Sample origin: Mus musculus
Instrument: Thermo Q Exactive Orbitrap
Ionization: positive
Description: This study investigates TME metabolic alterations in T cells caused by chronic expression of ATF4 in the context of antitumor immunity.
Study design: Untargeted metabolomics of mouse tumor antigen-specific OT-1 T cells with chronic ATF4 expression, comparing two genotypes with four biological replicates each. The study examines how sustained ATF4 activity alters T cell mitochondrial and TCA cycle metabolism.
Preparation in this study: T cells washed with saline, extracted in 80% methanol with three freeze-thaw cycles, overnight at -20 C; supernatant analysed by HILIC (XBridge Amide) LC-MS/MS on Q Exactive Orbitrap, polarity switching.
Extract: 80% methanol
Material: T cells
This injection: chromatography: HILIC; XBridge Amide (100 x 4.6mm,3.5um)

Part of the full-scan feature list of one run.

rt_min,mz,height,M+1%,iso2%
1.60,85.076,2.1e5,-,-
1.60,197.001,1.6e5,-,-
1.65,118.083,2.5e5,-,-
1.65,132.092,1.8e5,-,-
1.65,204.102,6.6e4,-,-
1.65,118.077,3.9e4,-,-
1.65,194.117,3.5e4,-,-
1.65,212.128,2.8e4,-,-
1.68,118.082,2.1e5,-,-
1.68,118.090,1.7e5,-,-
1.68,119.083,9.3e4,-,-
1.68,118.093,5.9e4,-,-
1.68,211.107,4.9e4,-,-
1.68,118.095,3.0e4,-,-
1.71,87.100,2.9e5,-,-
1.71,84.044,6.8e4,-,-
1.71,166.093,6.3e4,-,-
1.71,233.128,5.9e4,-,-
1.71,255.170,3.5e4,-,-
1.71,132.072,3.0e4,-,-
1.71,221.128,2.7e4,-,-
1.74,132.108,6.5e5,-,-
1.74,199.108,2.9e5,-,-
1.74,118.092,1.5e5,-,-
1.74,156.102,6.9e4,-,-
1.74,192.039,6.3e4,-,-
1.74,142.086,4.5e4,-,-
1.74,75.031,3.7e4,-,-
1.74,214.143,2.5e4,-,-
1.74,173.071,2.3e4,-,-
1.77,132.094,1.9e5,-,-
1.77,142.122,5.1e4,-,-
1.79,86.060,1.2e5,-,-
1.79,200.128,3.8e4,-,-
1.79,88.050,3.4e4,-,-
1.79,157.108,2.6e4,-,-
1.79,123.920,2.5e4,-,-
1.82,132.089,7.5e4,-,-
1.82,114.055,6.5e4,-,-
1.82,173.092,5.2e4,-,-
